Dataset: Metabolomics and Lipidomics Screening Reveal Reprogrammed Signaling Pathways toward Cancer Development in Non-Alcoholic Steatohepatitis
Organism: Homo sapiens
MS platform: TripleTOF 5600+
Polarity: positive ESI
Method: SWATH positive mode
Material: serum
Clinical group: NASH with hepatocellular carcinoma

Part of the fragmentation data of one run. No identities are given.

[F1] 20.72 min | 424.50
<mz>129.019 185.081 329.161 357.275 359.294 375.286 383.299 389.343 390.343 401.283 403.356 405.334 407.345 413.316 415.286 415.354 419.314 421.331</mz>
<intensity>43.8 54.6 31.6 44.6 30.9 40.5 54.3 100.0 38.2 71.0 70.7 39.1 78.4 45.8 29.1 47.9 52.8 36.6</intensity>

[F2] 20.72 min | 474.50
<mz>279.234 281.248 403.359 404.363 405.361 413.342 415.359 429.341 431.355 432.357 433.364 447.350 449.365 451.369 463.345 465.360 467.375 468.381</mz>
<intensity>32.2 23.5 100.0 45.2 18.9 24.5 25.3 17.9 59.9 20.4 22.2 24.8 30.7 15.4 14.0 30.7 31.4 15.9</intensity>

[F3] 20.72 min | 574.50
<mz>517.391 521.422 535.400 550.627 551.366 553.325 555.356 557.366 558.367 559.385 560.385 561.412 563.334 565.350 567.300 569.306 571.341 572.338</mz>
<intensity>16.1 10.5 14.4 13.9 12.7 15.2 22.1 100.0 39.4 34.0 15.6 17.1 19.2 20.2 11.8 12.4 29.2 14.0</intensity>

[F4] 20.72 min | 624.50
<mz>355.072 591.464 601.388 603.411 604.419 605.421 607.451 609.464 610.180 611.182 611.315 612.184 612.318 613.324 615.346 617.381 619.384 621.422</mz>
<intensity>66.8 34.3 50.1 61.8 43.7 76.2 41.9 84.1 100.0 90.2 97.0 45.0 36.3 41.4 29.7 35.5 51.5 47.3</intensity>

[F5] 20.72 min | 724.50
<mz>184.075 185.076 680.450 701.564 702.565 703.564 704.574 705.506 707.480 711.490 712.504 713.502 714.539 715.540 716.527 717.536 718.554 719.496</mz>
<intensity>86.8 10.2 8.7 100.0 52.4 22.7 6.5 5.2 7.0 13.5 11.2 14.3 34.0 19.0 9.1 4.6 5.4 4.6</intensity>

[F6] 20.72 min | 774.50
<mz>184.074 185.077 754.544 756.557 757.562 758.217 758.575 759.575 760.570 761.581 764.540 766.582 767.507 768.527 769.507 770.520 771.517 772.529</mz>
<intensity>100.0 11.6 6.1 30.5 23.7 8.2 63.5 34.0 20.9 7.0 5.4 6.0 8.3 10.8 7.5 13.7 6.5 6.2</intensity>

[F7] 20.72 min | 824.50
<mz>184.073 761.456 802.540 804.550 805.553 806.569 807.569 808.571 809.585 810.558 812.551 814.547 816.579 818.511 819.516 820.524 821.526 822.530</mz>
<intensity>35.3 19.8 13.5 34.1 21.4 94.2 50.6 34.1 12.0 12.0 13.5 15.9 13.8 29.5 16.4 100.0 55.9 20.9</intensity>

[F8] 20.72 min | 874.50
<mz>599.501 600.500 852.576 853.532 855.535 856.551 857.532 858.544 860.532 860.599 861.564 862.520 863.536 864.575 867.505 870.540 871.548 872.553</mz>
<intensity>27.7 24.0 39.5 29.9 100.0 64.0 36.1 40.2 29.2 18.6 23.6 21.1 20.6 20.1 22.3 43.8 34.4 17.7</intensity>

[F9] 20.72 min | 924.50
<mz>489.357 505.328 525.311 527.313 543.287 627.537 900.590 901.573 902.439 904.534 905.528 906.258 909.568 910.590 914.458 918.656 921.525 922.653</mz>
<intensity>52.5 37.4 36.6 50.8 33.6 47.4 40.4 100.0 25.8 43.4 37.5 33.7 77.2 34.7 27.1 30.0 36.9 64.3</intensity>

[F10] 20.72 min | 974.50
<mz>487.341 489.358 490.363 503.314 505.327 506.329 507.349 509.380 511.328 523.341 525.300 527.310 528.314 529.335 543.285 963.513 965.658 972.689</mz>
<intensity>36.6 86.1 22.9 35.1 100.0 21.1 30.2 18.9 24.0 23.1 28.6 63.7 22.2 29.1 27.6 20.1 25.0 19.7</intensity>

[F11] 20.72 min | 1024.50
<mz>489.349 505.326 527.311 541.275 543.279 545.306 547.341 565.258 1006.651 1008.641 1009.671 1010.662 1011.656 1015.656 1017.659 1018.636 1019.622 1021.661</mz>
<intensity>35.8 33.4 46.7 39.4 100.0 64.4 46.0 50.0 36.0 56.9 42.8 62.5 77.7 34.0 43.9 34.0 46.1 33.2</intensity>

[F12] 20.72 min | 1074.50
<mz>573.349 595.326 611.314 613.335 1051.623 1052.643 1055.560 1057.689 1061.669 1062.694 1065.546 1065.703 1066.731 1067.681 1068.750 1070.570 1072.563 1072.627</mz>
<intensity>47.7 56.8 50.5 50.8 95.9 51.4 62.6 55.4 100.0 68.5 44.2 44.4 76.1 68.7 48.2 59.5 50.3 48.5</intensity>

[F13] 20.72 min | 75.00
<mz>53.000 53.037 55.053 56.050 58.029 59.047 60.044 60.078 61.028 69.042 70.063 72.078</mz>
<intensity>11.7 4.8 3.4 3.6 3.3 100.0 13.6 3.5 6.0 6.4 3.4 3.1</intensity>

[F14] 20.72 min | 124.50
<mz>55.053 58.064 59.049 59.069 61.028 65.037 70.063 72.080 73.063 77.038 91.053 93.058 107.072 108.079 114.089 118.085 121.026 122.095</mz>
<intensity>10.8 27.1 77.7 17.5 13.0 31.9 15.9 20.4 26.4 11.1 17.3 18.7 10.2 11.5 21.1 100.0 41.6 19.2</intensity>

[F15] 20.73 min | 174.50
<mz>91.054 93.064 102.091 105.069 115.051 133.084 135.046 147.088 149.022 150.027 151.114 154.077 158.098 158.154 159.159 162.116 163.118 169.084</mz>
<intensity>12.9 12.6 14.2 10.2 11.9 16.0 17.7 12.5 59.0 12.2 12.6 10.7 19.4 100.0 13.9 12.0 16.3 10.9</intensity>

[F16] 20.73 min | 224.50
<mz>77.039 81.070 91.055 93.070 95.085 121.100 141.001 145.103 149.023 159.066 177.056 177.129 203.141 205.161 206.164 214.097 219.175 220.182</mz>
<intensity>17.2 15.2 24.2 23.5 17.6 18.4 14.8 16.3 100.0 32.1 17.3 28.9 17.0 92.7 18.2 14.7 29.0 38.5</intensity>

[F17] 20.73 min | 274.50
<mz>57.069 81.069 95.084 107.072 121.027 149.023 150.026 179.141 205.086 253.180 256.298 270.277</mz>
<intensity>4.4 3.4 3.7 3.8 3.7 100.0 11.4 6.4 6.6 3.2 5.2 3.5</intensity>

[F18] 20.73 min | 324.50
<mz>57.069 69.069 89.058 91.053 111.116 133.086 147.080 151.096 197.924 199.168 304.302 305.286 312.333 313.217 317.119 319.283 320.290 321.241</mz>
<intensity>21.5 56.7 18.2 13.2 97.3 17.7 18.1 47.0 13.0 100.0 39.8 18.9 17.3 14.7 20.1 92.0 30.2 20.3</intensity>

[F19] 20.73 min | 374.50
<mz>106.087 133.089 149.023 195.122 297.256 309.278 327.257 333.280 339.267 341.271 347.298 357.273 358.285 360.362 363.310 364.314 370.330 371.329</mz>
<intensity>26.4 33.5 50.4 21.5 19.5 19.6 21.1 28.6 18.2 19.8 24.4 97.8 30.2 51.5 100.0 22.5 89.2 24.6</intensity>

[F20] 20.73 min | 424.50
<mz>129.019 185.082 357.279 375.288 383.298 387.320 389.343 401.301 403.355 404.357 405.337 407.344 408.316 413.316 415.289 415.352 419.317 421.333</mz>
<intensity>42.7 55.3 54.8 52.7 43.6 37.0 100.0 65.2 90.0 36.5 56.9 76.7 34.8 58.3 41.4 53.1 63.9 47.8</intensity>

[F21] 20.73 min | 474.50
<mz>279.232 281.246 317.251 403.356 404.360 405.355 413.339 415.355 429.336 431.350 432.353 433.364 447.347 449.361 463.341 465.357 467.369 468.376</mz>
<intensity>34.0 24.7 14.3 100.0 45.4 17.1 26.0 24.9 20.8 61.5 22.2 21.4 26.7 30.7 15.8 34.4 32.4 15.7</intensity>

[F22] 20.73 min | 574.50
<mz>517.387 519.399 521.419 535.402 550.625 551.356 553.335 555.356 557.368 558.374 559.386 560.390 561.410 563.337 565.352 567.305 569.316 571.342</mz>
<intensity>18.4 18.6 19.3 20.4 15.3 16.1 14.0 21.8 100.0 35.3 45.8 18.4 15.5 20.6 16.2 13.8 16.3 29.1</intensity>

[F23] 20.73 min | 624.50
<mz>355.069 601.390 603.411 604.417 605.412 607.424 609.296 609.463 610.180 611.180 611.322 612.176 612.326 613.325 615.419 617.396 619.403 621.406</mz>
<intensity>62.8 40.0 38.7 36.6 52.2 63.7 29.6 52.3 80.7 48.9 100.0 40.5 39.5 47.5 34.8 63.6 46.9 43.7</intensity>

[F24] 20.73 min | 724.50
<mz>184.073 185.076 664.463 680.443 701.402 701.560 702.562 703.562 704.569 705.481 705.557 706.535 711.487 712.490 713.486 714.537 715.540 720.519</mz>
<intensity>77.1 8.0 4.6 7.0 4.4 100.0 46.3 26.6 5.8 4.5 4.6 4.3 12.3 6.0 9.9 27.4 13.0 4.4</intensity>

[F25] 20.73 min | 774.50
<mz>184.072 185.075 752.510 754.533 755.527 756.555 757.561 758.570 759.570 760.575 761.581 764.521 766.550 768.519 769.521 770.513 771.510 772.531</mz>
<intensity>100.0 12.0 4.9 8.1 5.3 26.8 22.9 59.1 32.0 20.0 10.0 5.6 6.3 10.9 4.8 14.3 7.4 5.5</intensity>

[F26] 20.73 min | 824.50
<mz>184.073 761.451 802.540 804.554 805.552 806.569 807.568 808.570 810.558 811.522 812.541 814.553 816.567 818.505 819.521 820.523 821.528 822.533</mz>
<intensity>31.8 15.7 13.0 33.6 26.6 100.0 51.9 33.9 13.8 14.1 12.8 16.4 11.7 33.5 15.3 98.8 61.4 25.4</intensity>

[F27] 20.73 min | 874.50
<mz>487.338 489.357 578.517 599.503 600.510 603.532 604.544 852.520 854.558 855.546 856.554 857.562 859.511 862.526 868.511 869.424 871.562 872.554</mz>
<intensity>28.9 32.0 31.3 84.0 27.3 41.7 27.3 40.7 40.6 100.0 78.1 40.6 42.4 34.3 27.1 28.8 57.6 39.4</intensity>

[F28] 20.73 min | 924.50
<mz>487.344 489.358 527.316 545.291 627.538 900.580 902.521 903.027 909.462 910.500 912.611 913.547 914.547 917.560 919.630 920.616 922.008 922.684</mz>
<intensity>46.4 75.1 100.0 47.5 68.1 67.9 45.8 44.3 54.4 47.8 47.9 59.6 46.3 56.4 54.9 44.6 51.5 79.2</intensity>

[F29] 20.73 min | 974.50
<mz>487.339 489.350 503.311 505.331 506.336 507.356 509.380 525.295 527.315 529.329 543.280 569.321 953.597 956.639 958.603 959.625 963.582 964.718</mz>
<intensity>37.7 91.0 67.7 100.0 30.4 47.6 52.3 29.0 48.2 24.0 30.5 24.4 26.0 24.2 37.7 32.9 26.9 23.7</intensity>

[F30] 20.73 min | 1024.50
<mz>489.351 505.311 527.306 531.356 541.265 543.280 544.286 547.336 549.316 557.370 569.313 1001.683 1007.633 1010.651 1011.642 1011.702 1013.514 1013.678</mz>
<intensity>39.8 50.2 41.4 30.7 76.4 100.0 31.8 67.9 34.6 34.2 31.1 46.7 52.4 56.4 48.0 33.2 34.1 49.8</intensity>
